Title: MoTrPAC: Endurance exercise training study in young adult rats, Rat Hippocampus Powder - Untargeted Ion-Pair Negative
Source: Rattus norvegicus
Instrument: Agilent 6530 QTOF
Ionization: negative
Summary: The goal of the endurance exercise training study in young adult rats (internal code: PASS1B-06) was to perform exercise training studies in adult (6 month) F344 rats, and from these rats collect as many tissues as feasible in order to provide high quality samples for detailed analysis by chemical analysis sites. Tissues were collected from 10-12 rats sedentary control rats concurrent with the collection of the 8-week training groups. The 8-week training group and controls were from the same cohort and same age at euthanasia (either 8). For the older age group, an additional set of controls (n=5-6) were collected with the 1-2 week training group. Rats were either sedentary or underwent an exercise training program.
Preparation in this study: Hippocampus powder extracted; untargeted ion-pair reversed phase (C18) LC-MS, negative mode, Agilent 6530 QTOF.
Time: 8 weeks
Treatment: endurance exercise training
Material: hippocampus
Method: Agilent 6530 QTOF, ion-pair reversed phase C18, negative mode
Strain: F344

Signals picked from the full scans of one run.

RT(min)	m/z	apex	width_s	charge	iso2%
4.12	474.967	1.2e3	14	-	-
4.14	217.003	1.9e3	6	-	-
4.21	1079.943	4.2e3	4	1	-
4.21	1051.948	2.7e3	4	1	-
4.21	955.972	2.0e3	28	-	-
4.21	1033.988	2.0e3	6	-	-
4.21	982.997	1.6e3	18	-	-
4.22	586.109	1.6e3	8	-	-
4.22	437.102	1.4e3	7	-	-
4.24	592.124	1.2e3	6	-	-
4.26	415.122	3.3e3	8	1	-
4.26	698.214	3.2e3	7	1	-
4.26	586.105	1.3e3	4	-	-
4.27	601.072	1.9e3	5	1	-
4.27	741.124	1.2e3	8	-	-
4.31	125.965	4.8e3	8	-	-
4.31	317.980	2.4e3	11	-	-
4.31	318.987	2.3e3	10	-	-
4.31	472.999	1.9e3	11	-	-
4.32	320.987	3.3e3	10	-	-
4.32	622.002	2.1e3	10	-	-
4.32	88.041	1.9e3	5	-	-
4.32	636.970	1.1e3	8	-	-
4.34	100.934	4.6e3	8	-	-
4.34	458.035	1.4e3	14	-	-
4.36	303.015	1.6e3	16	-	-
4.36	442.070	1.5e3	13	-	-
4.37	639.973	1.1e3	9	1	-
4.39	965.999	4.1e3	4	-	-
4.41	1023.978	4.9e3	4	-	-
4.41	1122.959	2.5e3	6	1	-
4.41	1155.974	1.4e3	5	-	-
4.41	309.031	1.2e3	17	-	-
4.47	498.173	1.8e3	11	1	-
4.47	365.918	1.2e3	4	-	-
4.54	365.135	2.2e3	11	-	-
4.59	217.003	2.1e3	11	-	-
4.64	1033.988	1.2e3	47	-	-
4.67	130.945	3.1e3	9	-	-
4.67	427.118	2.0e3	6	-	-
4.67	246.075	2.0e3	7	-	-
4.67	498.018	1.2e3	13	-	-
4.69	322.061	1.8e3	8	-	-
4.69	451.114	1.3e3	5	-	-
4.69	552.980	1.2e3	9	-	-
4.69	504.040	1.1e3	11	-	-
4.71	102.976	3.7e3	26	-	-
4.71	164.072	2.2e3	7	-	-
4.71	337.026	2.1e3	9	-	-
4.71	500.003	2.0e3	4	-	-
4.71	351.133	1.8e3	5	-	-
4.71	509.119	1.6e3	7	-	-
4.71	580.025	1.4e3	10	-	-
4.71	404.065	1.4e3	8	-	-
4.71	527.095	1.4e3	6	-	-
4.71	199.851	1.3e3	21	-	-
4.71	445.092	1.3e3	7	-	-
4.71	578.023	1.2e3	11	-	-
4.71	524.086	1.2e3	4	-	-
4.71	422.037	1.2e3	14	-	-
4.71	609.099	1.1e3	7	-	-
4.72	442.084	2.5e3	9	-	-
4.72	443.088	1.5e3	7	-	-
4.72	117.929	1.1e3	22	-	-
4.74	118.925	2.3e3	12	-	-
4.76	159.940	1.5e3	41	-	-
4.76	216.854	1.3e3	34	-	-
4.76	540.006	1.1e3	10	-	-
4.81	429.950	1.4e3	21	-	-
4.84	141.017	2.0e3	21	-	-
4.86	652.178	1.3e3	13	-	-
4.87	1040.037	1.7e3	15	-	-
4.87	549.127	1.4e3	12	-	-
4.89	474.967	1.2e3	24	-	-
4.89	570.107	1.1e3	11	-	-
4.91	603.041	2.2e3	14	-	-
4.91	234.976	2.0e3	43	-	-
4.91	651.106	1.4e3	7	-	-
4.91	601.041	1.4e3	13	-	-
4.92	585.072	1.6e3	8	-	-
4.92	1075.131	1.4e3	9	-	-
4.92	627.017	1.2e3	16	-	-
4.94	645.089	2.7e3	11	1	-
4.94	365.918	1.6e3	41	-	-
4.94	1013.156	1.2e3	11	-	-
4.96	997.188	2.5e3	9	1	-
4.96	660.054	1.7e3	12	1	-
4.96	634.153	1.6e3	11	-	-
4.96	703.005	1.4e3	4	-	-
4.96	620.137	1.3e3	15	-	-
4.97	429.030	1.6e3	11	-	-
4.99	742.058	1.1e3	10	-	-
5.16	425.082	1.5e3	12	-	-
5.21	274.105	1.4e3	6	-	-
5.21	291.989	1.3e3	17	-	-
5.22	529.925	1.7e3	43	-	-
5.22	742.146	1.5e3	6	-	-
5.24	134.895	1.3e3	29	-	-
5.24	929.061	1.3e3	6	-	-
5.24	720.165	1.2e3	6	-	-
5.24	562.990	1.2e3	9	-	-
5.25	544.979	3.7e3	9	1	-
5.25	467.035	3.0e3	10	-	-
5.25	579.970	1.4e3	9	-	-
5.27	557.986	3.1e3	7	-	-
5.27	913.095	2.0e3	8	1	-
5.27	625.023	1.4e3	8	-	-
5.29	558.991	2.1e3	10	-	-
5.29	422.931	1.5e3	24	-	-
5.29	549.037	1.2e3	9	-	-
5.30	543.021	2.3e3	10	-	-
5.30	447.921	1.7e3	16	-	-
5.30	560.993	1.4e3	15	-	-
5.30	944.026	1.4e3	8	1	-
5.32	201.958	1.9e3	19	-	-
5.39	667.123	1.3e3	5	-	-
5.39	210.045	1.2e3	11	-	-
5.40	333.059	3.5e3	6	-	-
5.40	504.935	1.2e3	29	-	-
5.45	135.030	2.7e3	11	-	-
5.49	241.013	1.7e3	5	-	-
5.50	433.038	1.1e3	6	-	-
5.54	517.977	3.2e3	4	1	-
5.54	449.975	1.8e3	4	-	-
5.55	595.936	3.2e3	7	-	-
5.55	469.036	2.0e3	5	-	-
5.55	599.996	2.0e3	4	-	-
5.55	843.110	1.6e3	3	-	-
5.55	695.966	1.5e3	5	-	-
5.55	795.993	1.3e3	4	-	-
5.57	569.065	2.3e3	7	-	-
5.59	417.948	3.1e3	13	-	-
5.59	499.966	2.9e3	5	-	-
5.59	465.065	2.7e3	6	1	-
5.59	696.971	1.8e3	5	1	-
5.60	449.070	4.1e3	5	1	-
5.60	347.025	2.6e3	8	1	-
5.60	447.017	2.5e3	5	-	-
5.60	628.884	2.1e3	6	-	-
5.60	471.052	1.6e3	5	-	-
5.60	254.991	1.4e3	4	-	-
5.60	304.079	1.3e3	5	-	-
5.62	142.999	4.3e3	9	-	-
5.62	189.004	2.7e3	7	-	-
5.62	59.015	2.0e3	11	-	-
5.62	365.036	1.8e3	11	-	-
5.62	730.924	1.5e3	4	-	-
5.64	630.900	3.3e3	7	1	-
5.64	399.940	2.2e3	9	-	-
5.64	444.091	2.2e3	5	-	-
5.64	89.025	2.0e3	8	-	-
5.64	419.963	1.3e3	11	-	-
5.64	563.019	1.1e3	8	-	-
5.65	596.943	4.1e3	13	1	-
5.65	1038.897	2.2e3	4	1	-
5.65	571.053	1.2e3	8	-	-
5.65	763.050	1.2e3	8	-	-
5.67	351.057	3.8e3	7	-	-
5.67	830.926	3.7e3	8	1	27
5.67	565.036	2.6e3	7	-	-
5.67	373.039	2.6e3	10	-	-
5.67	401.955	2.1e3	10	-	-
5.67	403.969	2.0e3	9	-	-
5.67	1129.963	1.2e3	6	-	-
5.69	828.915	2.2e3	8	1	-
5.69	112.989	2.0e3	13	-	-
5.69	897.993	1.8e3	5	1	58
5.69	895.994	1.5e3	6	-	-
5.69	796.975	1.4e3	8	1	-
5.69	117.019	1.1e3	13	-	-
5.69	1028.941	1.1e3	8	-	-
5.70	115.004	4.2e3	9	-	-
5.70	723.976	3.0e3	9	1	-
5.70	99.010	1.9e3	8	-	-
5.70	721.969	1.3e3	5	1	-
5.70	739.968	1.1e3	8	-	-
5.72	129.020	3.8e3	11	-	-
5.72	647.137	3.0e3	8	1	-
5.72	238.996	2.5e3	10	-	-
5.72	823.169	1.2e3	8	-	-
5.72	919.979	1.1e3	8	-	-
5.74	738.202	2.4e3	8	-	-
5.74	645.120	1.9e3	9	-	-
5.74	815.039	1.3e3	8	-	-
5.75	699.037	1.5e3	5	-	-
5.75	135.030	1.4e3	9	-	-
5.75	141.017	1.3e3	6	-	-
5.75	1109.309	1.2e3	6	-	-
5.77	422.927	2.3e3	18	1	-
5.77	516.007	2.1e3	6	-	-
5.77	607.965	1.6e3	5	-	-
5.77	690.024	1.6e3	8	1	-
5.77	471.104	1.5e3	4	-	-
5.77	462.033	1.5e3	7	-	-
5.77	371.023	1.3e3	6	-	-
5.82	628.881	1.5e3	7	-	-
5.85	147.030	3.7e3	7	-	-
5.87	1023.978	2.8e3	10	-	-
5.87	209.030	2.8e3	9	-	-
5.87	522.108	2.5e3	5	-	-
